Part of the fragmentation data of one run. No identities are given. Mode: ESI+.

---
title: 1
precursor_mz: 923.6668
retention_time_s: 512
mz_array: [158.967, 200.954, 226.947, 381.330, 394.332, 425.361, 513.400, 537.281, 582.568, 600.497, 677.980, 733.542, 738.520, 738.554, 739.527, 782.594, 783.565, 792.548, 808.574, 809.595, 840.665, 865.495, 865.605, 866.590, 866.638, 867.575, 867.657, 919.584, 919.632, 920.588, 920.651, 921.594, 921.647, 921.909, 922.015, 923.668]
intensity_array: [1, 1, 2, 1, 1, 1, 1, 1, 1, 1, 1, 1, 1, 2, 1, 1, 1, 1, 1, 1, 1, 1, 7, 2, 3, 1, 1, 1, 1, 1, 1, 1, 1, 2, 7, 100]

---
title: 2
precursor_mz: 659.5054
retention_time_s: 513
mz_array: [381.328, 601.463, 657.489, 659.505]
intensity_array: [1, 1, 1, 100]

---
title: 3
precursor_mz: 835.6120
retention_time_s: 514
mz_array: [146.982, 184.073, 226.952, 425.367, 649.508, 650.519, 773.522, 774.523, 777.564, 778.577, 779.587, 832.576, 833.522, 833.600, 835.612]
intensity_array: [1, 5, 1, 1, 2, 1, 1, 1, 4, 2, 1, 1, 1, 1, 100]

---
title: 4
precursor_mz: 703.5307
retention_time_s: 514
mz_array: [158.966, 184.074, 226.949, 425.360, 645.496, 701.522, 703.532]
intensity_array: [1, 1, 1, 1, 2, 2, 100]

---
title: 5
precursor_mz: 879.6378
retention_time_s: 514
mz_array: [146.987, 147.076, 158.962, 200.953, 216.934, 218.914, 222.882, 226.958, 283.026, 305.980, 315.142, 336.927, 336.948, 381.325, 425.325, 425.376, 426.340, 426.370, 438.207, 454.320, 603.549, 747.540, 756.538, 791.611, 817.515, 820.464, 821.272, 821.601, 822.513, 822.576, 822.612, 823.587, 823.618, 876.596, 877.611, 879.639]
intensity_array: [1, 1, 1, 2, 1, 2, 1, 3, 1, 1, 1, 1, 2, 2, 2, 1, 1, 1, 1, 1, 2, 1, 1, 1, 1, 1, 2, 18, 3, 7, 6, 3, 3, 1, 2, 100]

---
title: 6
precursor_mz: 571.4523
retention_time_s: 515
mz_array: [571.452]
intensity_array: [100]

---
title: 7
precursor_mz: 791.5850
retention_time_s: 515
mz_array: [184.072, 185.075, 226.954, 381.325, 454.327, 733.541, 734.550, 789.575, 791.586]
intensity_array: [3, 1, 1, 1, 1, 3, 2, 1, 100]

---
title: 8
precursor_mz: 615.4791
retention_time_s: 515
mz_array: [216.919, 226.951, 557.433, 613.460, 615.478]
intensity_array: [1, 1, 1, 3, 100]

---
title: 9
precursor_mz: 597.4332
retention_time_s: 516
mz_array: [133.085, 177.115, 190.919, 200.951, 283.172, 327.198, 579.490, 597.432]
intensity_array: [3, 2, 1, 3, 1, 1, 1, 100]

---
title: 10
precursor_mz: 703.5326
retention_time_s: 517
mz_array: [703.532]
intensity_array: [100]

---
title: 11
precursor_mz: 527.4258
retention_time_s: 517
mz_array: [527.426]
intensity_array: [100]

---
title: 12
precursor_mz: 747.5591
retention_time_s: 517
mz_array: [184.074, 200.949, 216.925, 226.957, 336.936, 605.549, 606.546, 689.426, 689.504, 690.524, 691.511, 744.556, 745.564, 747.558]
intensity_array: [5, 1, 1, 1, 1, 3, 1, 1, 4, 2, 1, 1, 1, 100]

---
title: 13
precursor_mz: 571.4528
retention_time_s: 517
mz_array: [457.358, 569.438, 571.452]
intensity_array: [1, 4, 100]

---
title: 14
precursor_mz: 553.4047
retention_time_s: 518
mz_array: [133.086, 550.623, 553.405]
intensity_array: [1, 1, 100]

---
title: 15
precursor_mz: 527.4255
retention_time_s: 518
mz_array: [457.359, 458.362, 525.407, 527.426]
intensity_array: [1, 1, 1, 100]

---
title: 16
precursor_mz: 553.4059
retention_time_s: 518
mz_array: [550.626, 553.404]
intensity_array: [1, 100]

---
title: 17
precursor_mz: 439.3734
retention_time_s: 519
mz_array: [185.070, 195.056, 213.064, 437.323, 439.373]
intensity_array: [3, 1, 6, 1, 100]

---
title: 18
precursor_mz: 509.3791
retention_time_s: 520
mz_array: [509.379]
intensity_array: [100]

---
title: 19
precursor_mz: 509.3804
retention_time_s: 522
mz_array: [256.261, 283.267, 439.372, 509.379]
intensity_array: [1, 1, 1, 100]

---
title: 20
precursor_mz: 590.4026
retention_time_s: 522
mz_array: [131.083, 133.085, 134.994, 158.964, 174.961, 177.110, 188.105, 191.015, 200.953, 216.922, 226.935, 226.961, 242.840, 258.905, 260.955, 270.984, 283.169, 303.145, 326.867, 326.899, 384.844, 444.323, 455.322, 554.869, 587.302, 587.422, 587.533, 588.416, 588.453, 588.524, 590.397]
intensity_array: [5, 8, 10, 6, 5, 7, 7, 6, 47, 6, 10, 5, 5, 7, 6, 7, 5, 6, 6, 7, 5, 6, 7, 6, 6, 24, 7, 12, 11, 7, 100]

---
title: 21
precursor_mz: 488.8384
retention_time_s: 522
mz_array: [118.061, 148.934, 158.967, 171.142, 176.067, 177.022, 216.889, 216.919, 217.944, 226.954, 227.204, 252.165, 255.220, 257.835, 388.943, 420.310, 421.322, 423.365, 425.339, 431.330, 451.347, 485.376, 486.248, 486.290, 486.382, 487.312, 488.836]
intensity_array: [4, 7, 30, 6, 4, 4, 5, 35, 4, 32, 5, 4, 7, 5, 4, 4, 5, 5, 4, 5, 13, 32, 7, 13, 100, 20, 37]

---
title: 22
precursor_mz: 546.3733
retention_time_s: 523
mz_array: [149.131, 158.917, 158.967, 161.134, 176.041, 177.109, 206.889, 216.921, 218.922, 226.952, 279.887, 283.182, 286.061, 352.888, 377.213, 381.310, 388.329, 471.335, 481.350, 510.317, 510.818, 542.389, 543.380, 543.420, 544.406, 546.374]
intensity_array: [1, 1, 3, 1, 1, 3, 1, 14, 2, 10, 1, 1, 2, 1, 2, 1, 1, 1, 1, 1, 2, 1, 3, 3, 3, 100]

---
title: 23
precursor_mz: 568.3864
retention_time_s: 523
mz_array: [122.101, 158.961, 164.926, 174.954, 177.051, 177.114, 226.911, 226.949, 227.955, 245.915, 294.929, 333.191, 337.195, 374.826, 381.323, 391.331, 395.346, 406.046, 441.313, 510.386, 513.430, 532.852, 566.526, 568.388]
intensity_array: [4, 25, 4, 4, 4, 4, 6, 47, 6, 4, 10, 4, 4, 4, 5, 4, 6, 4, 5, 6, 4, 5, 6, 100]

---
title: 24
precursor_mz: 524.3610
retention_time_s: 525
mz_array: [107.953, 132.989, 135.002, 177.112, 185.115, 188.102, 199.067, 200.955, 211.033, 241.077, 377.193, 456.344, 457.326, 467.318, 468.354, 481.260, 482.342, 488.331, 488.833, 489.325, 521.425, 522.411, 524.361]
intensity_array: [1, 1, 2, 1, 1, 1, 1, 3, 1, 1, 2, 1, 2, 1, 1, 3, 2, 1, 1, 1, 3, 4, 100]

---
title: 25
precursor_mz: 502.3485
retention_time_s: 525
mz_array: [100.038, 158.967, 161.017, 172.085, 176.069, 180.118, 184.880, 215.043, 226.952, 227.949, 231.094, 252.866, 255.234, 369.186, 369.212, 463.287, 499.295, 499.398, 500.295, 500.351, 500.410, 502.347]
intensity_array: [3, 6, 3, 3, 3, 3, 3, 3, 3, 3, 4, 3, 2, 3, 3, 3, 2, 9, 3, 8, 4, 100]

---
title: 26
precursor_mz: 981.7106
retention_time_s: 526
mz_array: [146.978, 158.963, 176.073, 177.114, 200.951, 218.879, 266.852, 336.942, 368.893, 378.894, 442.820, 446.888, 469.338, 480.872, 504.844, 723.523, 777.533, 777.582, 778.576, 782.523, 782.587, 783.566, 790.581, 809.611, 822.609, 832.598, 833.578, 865.635, 866.613, 867.595, 909.650, 910.634, 910.740, 911.662, 979.555, 981.708]
intensity_array: [1, 1, 1, 1, 1, 1, 1, 1, 1, 1, 1, 1, 1, 1, 1, 1, 1, 1, 1, 1, 1, 1, 1, 1, 1, 1, 1, 1, 1, 1, 3, 3, 1, 1, 1, 100]

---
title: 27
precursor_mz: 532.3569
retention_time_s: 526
mz_array: [97.104, 123.061, 135.001, 158.960, 177.017, 177.107, 181.055, 190.925, 198.865, 200.951, 216.909, 218.913, 226.953, 258.893, 268.911, 326.902, 336.931, 358.196, 529.237, 529.404, 530.409, 532.359]
intensity_array: [3, 3, 5, 3, 2, 3, 2, 5, 4, 28, 5, 4, 8, 3, 3, 5, 2, 2, 3, 100, 62, 40]

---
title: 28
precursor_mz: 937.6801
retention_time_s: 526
mz_array: [133.085, 216.926, 226.954, 733.536, 821.601, 865.620, 866.619, 867.617, 937.680]
intensity_array: [1, 1, 1, 1, 1, 2, 2, 1, 100]

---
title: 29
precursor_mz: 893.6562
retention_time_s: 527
mz_array: [216.923, 226.949, 821.601, 822.602, 823.596, 832.589, 833.590, 893.656]
intensity_array: [1, 1, 1, 2, 1, 1, 1, 100]

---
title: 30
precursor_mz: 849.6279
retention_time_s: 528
mz_array: [777.582, 778.576, 849.628]
intensity_array: [1, 1, 100]

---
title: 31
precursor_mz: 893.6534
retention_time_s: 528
mz_array: [146.982, 158.961, 196.865, 216.924, 218.918, 226.954, 301.152, 315.117, 352.918, 401.304, 425.348, 430.887, 449.350, 450.359, 469.333, 650.516, 689.510, 731.550, 756.545, 757.505, 761.571, 773.556, 774.521, 777.592, 783.567, 821.506, 821.610, 822.592, 823.575, 832.575, 833.604, 834.618, 837.600, 891.553, 893.655]
intensity_array: [1, 1, 1, 1, 1, 3, 1, 1, 1, 1, 1, 1, 1, 1, 1, 1, 1, 1, 1, 1, 1, 1, 1, 1, 1, 1, 2, 3, 1, 1, 1, 1, 1, 1, 100]

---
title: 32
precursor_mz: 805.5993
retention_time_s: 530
mz_array: [146.980, 158.961, 184.073, 216.925, 226.955, 469.329, 625.520, 733.538, 734.518, 734.554, 735.526, 749.516, 803.552, 803.607, 805.601]
intensity_array: [2, 1, 3, 1, 1, 1, 1, 1, 1, 1, 1, 1, 1, 1, 100]

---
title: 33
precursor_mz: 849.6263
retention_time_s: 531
mz_array: [133.073, 146.975, 176.061, 181.960, 196.869, 200.953, 216.919, 226.956, 248.887, 324.899, 326.875, 337.007, 355.242, 386.826, 400.822, 458.784, 469.281, 577.423, 599.471, 599.501, 645.500, 717.543, 718.568, 723.425, 723.485, 733.530, 777.503, 777.568, 778.582, 779.537, 779.581, 780.563, 782.496, 782.562, 783.554, 849.627]
intensity_array: [3, 6, 3, 3, 3, 4, 7, 9, 3, 3, 3, 2, 2, 3, 2, 3, 3, 3, 5, 6, 2, 6, 3, 2, 4, 5, 3, 13, 10, 4, 4, 4, 3, 8, 4, 100]

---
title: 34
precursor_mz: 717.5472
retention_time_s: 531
mz_array: [713.518, 714.521, 715.525, 717.547]
intensity_array: [2, 6, 2, 100]

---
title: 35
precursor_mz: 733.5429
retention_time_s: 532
mz_array: [184.074, 200.951, 216.923, 226.950, 673.501, 731.508, 733.542]
intensity_array: [5, 1, 1, 1, 2, 1, 100]

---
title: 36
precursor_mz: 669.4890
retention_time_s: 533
mz_array: [200.948, 311.291, 601.460, 669.487]
intensity_array: [1, 1, 1, 100]

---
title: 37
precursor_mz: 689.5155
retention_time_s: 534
mz_array: [226.947, 429.330, 687.443, 687.517, 689.513]
intensity_array: [1, 1, 1, 1, 100]

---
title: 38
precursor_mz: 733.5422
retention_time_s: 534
mz_array: [184.073, 216.916, 218.923, 226.955, 731.519, 733.539]
intensity_array: [5, 1, 1, 1, 1, 100]

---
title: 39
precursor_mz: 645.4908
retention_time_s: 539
mz_array: [643.439, 643.505, 645.489]
intensity_array: [1, 1, 100]

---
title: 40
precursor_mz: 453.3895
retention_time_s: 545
mz_array: [123.075, 134.977, 147.063, 170.965, 183.057, 186.961, 187.033, 188.047, 205.052, 315.171, 450.323, 451.368, 453.385]
intensity_array: [2, 2, 3, 2, 2, 2, 16, 3, 4, 2, 3, 3, 100]

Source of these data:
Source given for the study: animalia
Instrument: maXis
Preparation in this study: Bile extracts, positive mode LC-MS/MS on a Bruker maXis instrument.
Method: positive mode LC-MS/MS, maXis
Material: bile
Dataset: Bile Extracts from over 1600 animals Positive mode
